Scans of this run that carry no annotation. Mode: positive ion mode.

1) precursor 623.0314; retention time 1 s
* 289.9307, 49
* 331.9435, 93
* 351.9519, 66
* 393.9637, 190
* 413.9707, 119
* 415.9671, 102
* 455.9834, 162
* 457.9795, 50
* 475.9893, 180
* 477.9856, 326
* 540.0038, 803
* 541.0063, 97
* 558.0153, 266
* 623.0314, 999

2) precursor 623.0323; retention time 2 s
* 289.9318, 48
* 331.9448, 95
* 351.9515, 73
* 393.9638, 179
* 413.9713, 112
* 415.9670, 105
* 455.9831, 164
* 457.9789, 49
* 475.9904, 182
* 477.9847, 307
* 540.0043, 810
* 541.0074, 87
* 558.0149, 268
* 623.0318, 999

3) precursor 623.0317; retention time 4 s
* 289.9313, 60
* 331.9447, 96
* 351.9515, 66
* 393.9638, 184
* 413.9716, 101
* 415.9662, 103
* 455.9832, 160
* 457.9787, 46
* 475.9905, 182
* 477.9855, 310
* 540.0039, 791
* 541.0067, 96
* 558.0150, 274
* 623.0316, 999

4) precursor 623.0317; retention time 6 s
* 289.9315, 63
* 331.9444, 94
* 351.9509, 70
* 393.9640, 187
* 413.9709, 113
* 415.9670, 105
* 455.9837, 158
* 457.9799, 46
* 475.9899, 195
* 477.9857, 321
* 540.0039, 803
* 541.0070, 98
* 558.0151, 271
* 623.0315, 999

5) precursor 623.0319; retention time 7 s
* 289.9310, 46
* 331.9442, 80
* 351.9509, 66
* 393.9642, 154
* 413.9717, 94
* 415.9670, 103
* 455.9831, 147
* 457.9799, 47
* 475.9901, 159
* 477.9854, 284
* 540.0040, 767
* 541.0075, 86
* 558.0149, 244
* 623.0320, 999

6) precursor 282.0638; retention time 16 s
* 79.0242, 48
* 146.9602, 31
* 182.0418, 149
* 210.0386, 427
* 210.0750, 228
* 211.0415, 47
* 211.0765, 30
* 238.0704, 999
* 239.0745, 126
* 282.0655, 255

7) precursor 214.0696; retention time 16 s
* 90.8730, 109
* 130.0405, 83
* 131.9053, 136
* 133.9040, 49
* 149.9164, 92
* 158.0438, 50
* 184.0193, 100
* 186.0356, 673
* 187.0394, 74
* 198.0367, 46
* 202.0324, 123
* 212.0542, 163
* 212.0876, 57
* 214.0690, 999

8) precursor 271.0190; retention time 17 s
* 65.0050, 46
* 80.0183, 31
* 92.0197, 511
* 93.0234, 33
* 108.0167, 999
* 109.0201, 69
* 110.0327, 72
* 116.0009, 140
* 155.9893, 781
* 156.9921, 60
* 157.9849, 28
* 271.0194, 23

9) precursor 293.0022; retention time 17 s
* 108.0175, 160
* 130.9745, 144
* 133.0437, 95
* 180.0607, 168
* 200.0540, 210
* 201.0560, 104
* 215.0662, 198
* 236.0545, 999
* 240.0476, 94
* 268.0471, 463
* 268.0824, 135
* 276.1502, 138

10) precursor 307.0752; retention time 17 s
* 120.0180, 285
* 123.0531, 345
* 124.0612, 564
* 136.0160, 224
* 148.0273, 246
* 183.9872, 251
* 204.0249, 554
* 210.0374, 300
* 210.0732, 274
* 213.0963, 180
* 238.0707, 999
* 241.0936, 343
* 282.0635, 568
* 307.0760, 448

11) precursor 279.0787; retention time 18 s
* 92.0197, 239
* 95.0312, 46
* 108.0168, 607
* 109.0202, 40
* 110.0324, 39
* 122.0455, 95
* 124.0613, 999
* 125.0641, 72
* 155.9894, 493
* 186.0140, 292
* 204.0260, 637
* 205.0288, 52
* 213.0963, 223
* 279.0782, 138

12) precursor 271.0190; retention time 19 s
* 65.0052, 44
* 80.0175, 29
* 92.0196, 502
* 93.0228, 34
* 108.0169, 999
* 109.0200, 54
* 110.0326, 80
* 116.0009, 127
* 155.9893, 681
* 156.9926, 45
* 157.9862, 24

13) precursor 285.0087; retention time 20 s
* 65.0051, 47
* 92.0198, 475
* 93.0229, 26
* 108.0168, 999
* 109.0206, 69
* 110.0325, 72
* 129.9920, 101
* 131.9893, 32
* 155.9892, 689
* 156.9923, 40
* 157.9853, 25

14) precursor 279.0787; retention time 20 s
* 92.0199, 248
* 95.0315, 47
* 108.0169, 665
* 109.0203, 45
* 110.0324, 48
* 122.0451, 80
* 124.0614, 999
* 125.0639, 61
* 155.9893, 445
* 186.0140, 224
* 204.0260, 569
* 205.0283, 43
* 213.0964, 175
* 279.0781, 104

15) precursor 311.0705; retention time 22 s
* 92.0198, 148
* 108.0169, 408
* 127.0252, 42
* 141.0297, 44
* 154.0390, 108
* 155.0466, 65
* 155.9894, 360
* 156.0548, 999
* 157.0578, 72
* 173.0380, 91
* 218.0062, 86
* 230.0642, 41
* 245.0886, 97
* 311.0701, 166

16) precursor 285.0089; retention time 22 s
* 65.0042, 24
* 68.0166, 42
* 92.0202, 439
* 93.0215, 33
* 108.0164, 999
* 109.0231, 38
* 110.0322, 67
* 129.9923, 83
* 131.9899, 40
* 155.9895, 556
* 156.9912, 37
* 210.0433, 25
* 211.0420, 25
* 239.0781, 39

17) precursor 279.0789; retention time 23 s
* 91.0243, 391
* 105.0419, 515
* 117.0436, 637
* 129.0448, 218
* 155.0633, 421
* 178.0577, 264
* 179.0651, 353
* 191.0666, 999
* 192.0720, 264
* 203.0674, 245
* 204.0750, 296
* 205.0833, 589
* 218.0923, 694
* 233.1168, 984

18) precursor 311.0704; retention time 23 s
* 92.0200, 145
* 108.0167, 370
* 127.0246, 40
* 141.0299, 53
* 154.0393, 85
* 155.0461, 56
* 155.9894, 315
* 156.0548, 999
* 157.0573, 76
* 173.0373, 80
* 218.0062, 79
* 238.0713, 49
* 245.0883, 89
* 311.0705, 145

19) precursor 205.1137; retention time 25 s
* 103.0273, 54
* 127.0290, 62
* 128.0361, 53
* 129.0411, 42
* 155.0371, 67
* 165.0496, 57
* 178.0585, 140
* 179.0620, 59
* 189.0514, 205
* 190.0589, 286
* 191.0643, 115
* 192.0762, 60
* 202.0600, 635
* 203.0661, 999

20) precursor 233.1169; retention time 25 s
* 91.0249, 365
* 105.0426, 260
* 117.0436, 278
* 155.0631, 259
* 178.0572, 297
* 191.0664, 803
* 192.0723, 294
* 202.0595, 181
* 203.0679, 864
* 204.0757, 565
* 205.0834, 514
* 217.0843, 432
* 218.0919, 999
* 233.1162, 630

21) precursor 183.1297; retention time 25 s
* 72.0482, 999
* 72.9050, 47
* 84.9285, 72
* 97.9382, 111
* 101.9201, 54
* 113.9374, 184
* 116.9458, 73
* 130.9412, 53
* 131.9489, 57
* 136.9275, 40

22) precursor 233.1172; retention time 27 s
* 91.0241, 582
* 105.0426, 405
* 117.0425, 249
* 178.0592, 237
* 179.0640, 203
* 190.0595, 242
* 191.0655, 535
* 192.0729, 246
* 203.0675, 860
* 204.0751, 510
* 205.0833, 439
* 217.0835, 460
* 218.0921, 999
* 233.1174, 662

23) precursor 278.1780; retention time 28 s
* 91.0244, 494
* 105.0419, 614
* 117.0436, 675
* 155.0631, 380
* 178.0577, 281
* 179.0652, 361
* 191.0668, 999
* 192.0725, 254
* 203.0679, 293
* 204.0748, 290
* 205.0834, 500
* 218.0923, 670
* 233.1169, 741
* 278.1777, 374

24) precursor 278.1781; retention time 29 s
* 91.0243, 576
* 105.0422, 680
* 117.0432, 791
* 155.0635, 414
* 178.0577, 355
* 179.0650, 419
* 191.0668, 999
* 192.0727, 313
* 203.0683, 282
* 204.0755, 390
* 205.0837, 601
* 218.0916, 792
* 233.1169, 889
* 278.1771, 397

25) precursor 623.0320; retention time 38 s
* 289.9316, 54
* 331.9442, 103
* 351.9516, 79
* 393.9644, 190
* 413.9703, 123
* 415.9667, 117
* 455.9831, 166
* 457.9813, 57
* 475.9901, 194
* 477.9858, 322
* 540.0043, 839
* 541.0072, 92
* 558.0148, 277
* 623.0316, 999

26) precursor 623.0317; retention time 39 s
* 289.9317, 60
* 331.9443, 90
* 351.9514, 65
* 393.9636, 199
* 413.9716, 120
* 415.9672, 116
* 455.9833, 161
* 457.9797, 48
* 475.9900, 180
* 477.9857, 319
* 540.0044, 810
* 541.0073, 97
* 558.0154, 272
* 623.0319, 999

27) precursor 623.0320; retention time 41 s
* 289.9314, 54
* 322.0952, 178
* 331.9446, 83
* 351.9515, 59
* 393.9642, 163
* 413.9713, 115
* 415.9666, 96
* 455.9836, 136
* 475.9904, 164
* 477.9853, 301
* 540.0041, 764
* 541.0063, 86
* 558.0147, 237
* 623.0316, 999

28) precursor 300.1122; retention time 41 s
* 184.0929, 62
* 212.0903, 124
* 213.0927, 24
* 268.0836, 999
* 269.0867, 169
* 270.0901, 20
* 286.0954, 87

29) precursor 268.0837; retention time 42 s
* 184.0930, 826
* 185.0970, 132
* 212.0903, 681
* 213.0933, 97
* 240.0894, 40
* 268.0843, 999

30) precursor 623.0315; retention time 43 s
* 322.0951, 149
* 331.9454, 73
* 351.9519, 53
* 393.9646, 166
* 413.9716, 95
* 415.9672, 99
* 455.9834, 148
* 457.9789, 46
* 475.9901, 158
* 477.9865, 280
* 540.0043, 775
* 541.0077, 82
* 558.0151, 251
* 623.0316, 999

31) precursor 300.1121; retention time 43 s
* 184.0930, 76
* 212.0902, 155
* 268.0837, 999
* 269.0872, 160
* 286.0956, 83

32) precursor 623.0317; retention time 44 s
* 289.9317, 59
* 331.9444, 103
* 351.9522, 82
* 393.9643, 188
* 413.9715, 126
* 415.9666, 118
* 455.9836, 172
* 457.9791, 57
* 475.9902, 186
* 477.9857, 346
* 540.0042, 864
* 541.0069, 101
* 558.0154, 266
* 623.0317, 999

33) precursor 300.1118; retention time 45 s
* 184.0919, 49
* 212.0917, 159
* 268.0833, 999
* 269.0868, 210
* 286.0973, 67
* 287.1019, 36

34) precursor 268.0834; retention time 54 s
* 156.0582, 23
* 184.0929, 573
* 185.0960, 93
* 186.1009, 12
* 196.0923, 21
* 212.0895, 437
* 213.0947, 91
* 240.0878, 22
* 268.0834, 999

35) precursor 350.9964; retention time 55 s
* 268.0838, 599
* 269.0894, 89
* 276.0775, 52
* 294.0914, 60
* 305.0699, 93
* 314.0767, 399
* 316.0779, 70
* 319.0888, 140
* 328.0922, 678
* 329.0933, 59
* 333.1037, 259
* 334.0903, 172
* 342.1076, 999
* 343.1145, 64

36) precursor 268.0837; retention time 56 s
* 156.0584, 25
* 184.0929, 684
* 185.0962, 104
* 196.0935, 23
* 212.0901, 575
* 213.0933, 78
* 240.0871, 20
* 268.0836, 999

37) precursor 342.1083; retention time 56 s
* 212.0895, 51
* 268.0840, 999
* 269.0876, 183
* 270.0886, 31
* 286.0971, 72
* 294.0894, 24
* 314.0769, 116
* 316.0725, 26
* 319.0833, 22
* 328.0906, 121
* 329.0934, 25
* 333.1005, 24
* 334.0914, 37
* 342.1073, 157

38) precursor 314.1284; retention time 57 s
* 184.0926, 43
* 212.0901, 107
* 268.0836, 999
* 269.0871, 171
* 286.0952, 77

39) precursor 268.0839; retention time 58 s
* 156.0581, 16
* 184.0925, 654
* 185.0960, 85
* 196.0934, 21
* 212.0902, 528
* 213.0933, 79
* 240.0864, 21
* 268.0836, 999

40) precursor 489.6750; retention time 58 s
* 268.0840, 70
* 314.0763, 90
* 319.0870, 42
* 328.0926, 266
* 329.0958, 29
* 333.1032, 223
* 334.1039, 28
* 342.1082, 999
* 343.1105, 100
* 344.1086, 23
* 388.1000, 23
* 489.6739, 130

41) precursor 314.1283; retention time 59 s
* 184.0927, 41
* 212.0901, 106
* 268.0837, 999
* 269.0871, 175
* 286.0954, 77

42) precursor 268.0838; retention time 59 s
* 156.0591, 25
* 184.0927, 676
* 185.0965, 100
* 196.0936, 28
* 212.0901, 612
* 213.0936, 86
* 240.0873, 21
* 268.0836, 999

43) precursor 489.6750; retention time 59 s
* 268.0844, 67
* 314.0758, 111
* 319.0859, 47
* 328.0926, 293
* 329.0950, 33
* 333.1036, 201
* 334.1048, 25
* 342.1086, 999
* 343.1108, 112
* 344.1049, 25
* 388.1001, 21
* 489.6741, 115

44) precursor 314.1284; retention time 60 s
* 184.0932, 42
* 212.0903, 106
* 268.0838, 999
* 269.0872, 172
* 286.0956, 77

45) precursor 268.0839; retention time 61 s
* 156.0592, 24
* 168.0613, 16
* 184.0929, 729
* 185.0961, 124
* 196.0947, 33
* 212.0900, 644
* 213.0927, 86
* 240.0868, 24
* 268.0836, 999

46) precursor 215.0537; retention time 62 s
* 84.9280, 172
* 90.8720, 234
* 97.9611, 140
* 102.9786, 222
* 113.9356, 246
* 130.9768, 153
* 131.9054, 279
* 149.9176, 527
* 184.0925, 394
* 190.0329, 245
* 212.0890, 999
* 213.0919, 184

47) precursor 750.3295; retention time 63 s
* 336.1115, 999
* 337.1141, 210
* 437.1884, 271
* 438.1877, 56
* 729.9281, 30

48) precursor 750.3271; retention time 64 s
* 336.1108, 999
* 337.1111, 237
* 437.1856, 190
* 438.1825, 44
* 540.0054, 56
* 602.0255, 39
* 729.9349, 78
* 731.9333, 43

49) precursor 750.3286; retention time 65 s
* 336.1107, 999
* 337.1126, 181
* 437.1870, 180
* 602.0190, 53
* 729.9332, 97

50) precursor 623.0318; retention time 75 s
* 289.9325, 59
* 331.9449, 90
* 351.9527, 76
* 393.9641, 193
* 413.9712, 120
* 415.9671, 115
* 455.9834, 160
* 457.9795, 52
* 475.9899, 180
* 477.9860, 334
* 540.0040, 854
* 541.0073, 98
* 558.0148, 262
* 623.0320, 999

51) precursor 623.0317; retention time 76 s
* 289.9314, 49
* 331.9444, 92
* 351.9511, 78
* 393.9637, 199
* 413.9708, 116
* 415.9661, 120
* 455.9826, 164
* 457.9791, 55
* 475.9893, 177
* 477.9852, 314
* 540.0035, 831
* 541.0059, 102
* 558.0153, 267
* 623.0317, 999

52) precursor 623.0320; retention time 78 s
* 289.9324, 47
* 331.9457, 94
* 351.9521, 69
* 393.9641, 172
* 413.9715, 117
* 415.9660, 105
* 455.9828, 147
* 457.9790, 50
* 475.9904, 179
* 477.9860, 307
* 540.0045, 801
* 541.0066, 98
* 558.0164, 254
* 623.0319, 999

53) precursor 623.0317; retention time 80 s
* 289.9308, 53
* 331.9445, 89
* 351.9517, 69
* 393.9643, 168
* 413.9708, 101
* 415.9665, 99
* 455.9828, 155
* 457.9796, 52
* 475.9903, 170
* 477.9860, 303
* 540.0045, 780
* 541.0058, 90
* 558.0156, 257
* 623.0319, 999

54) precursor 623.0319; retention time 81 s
* 289.9313, 59
* 331.9445, 104
* 351.9532, 73
* 393.9637, 194
* 413.9711, 122
* 415.9670, 111
* 455.9828, 172
* 457.9801, 53
* 475.9897, 180
* 477.9857, 329
* 540.0042, 817
* 541.0070, 101
* 558.0158, 263
* 623.0319, 999

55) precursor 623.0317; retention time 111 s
* 289.9318, 54
* 331.9442, 99
* 351.9515, 77
* 393.9639, 197
* 413.9706, 120
* 415.9662, 109
* 455.9831, 182
* 457.9794, 55
* 475.9896, 197
* 477.9856, 342
* 540.0040, 841
* 541.0053, 106
* 558.0150, 274
* 623.0318, 999

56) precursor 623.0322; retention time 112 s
* 289.9312, 52
* 331.9441, 89
* 351.9520, 67
* 393.9641, 167
* 413.9709, 115
* 415.9665, 115
* 455.9836, 147
* 457.9789, 50
* 475.9898, 164
* 477.9856, 305
* 540.0043, 812
* 541.0073, 90
* 558.0145, 246
* 623.0312, 999

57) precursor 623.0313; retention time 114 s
* 289.9315, 60
* 331.9438, 95
* 351.9516, 68
* 393.9644, 196
* 413.9710, 117
* 415.9670, 120
* 455.9832, 163
* 457.9796, 56
* 475.9896, 195
* 477.9854, 324
* 540.0042, 840
* 541.0062, 100
* 558.0148, 262
* 623.0314, 999

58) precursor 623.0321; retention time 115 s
* 289.9312, 49
* 331.9438, 96
* 351.9509, 72
* 393.9647, 163
* 413.9712, 103
* 415.9669, 103
* 455.9826, 152
* 457.9801, 46
* 475.9901, 169
* 477.9854, 313
* 540.0037, 798
* 541.0059, 94
* 558.0153, 257
* 623.0317, 999

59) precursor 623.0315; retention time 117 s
* 289.9319, 49
* 331.9443, 94
* 351.9508, 77
* 393.9640, 196
* 413.9706, 118
* 415.9667, 112
* 455.9832, 159
* 457.9795, 52
* 475.9895, 189
* 477.9855, 316
* 540.0042, 841
* 541.0063, 101
* 558.0156, 277
* 623.0319, 999

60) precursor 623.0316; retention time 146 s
* 289.9323, 55
* 331.9443, 90
* 351.9516, 65
* 353.9476, 44
* 393.9641, 169
* 413.9709, 110
* 415.9666, 102
* 455.9837, 158
* 475.9901, 174
* 477.9860, 303
* 540.0040, 815
* 541.0068, 92
* 558.0153, 237
* 623.0318, 999

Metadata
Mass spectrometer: impact HD
Run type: pooled QC
Title: Moorena bouillonii extracts
Accession: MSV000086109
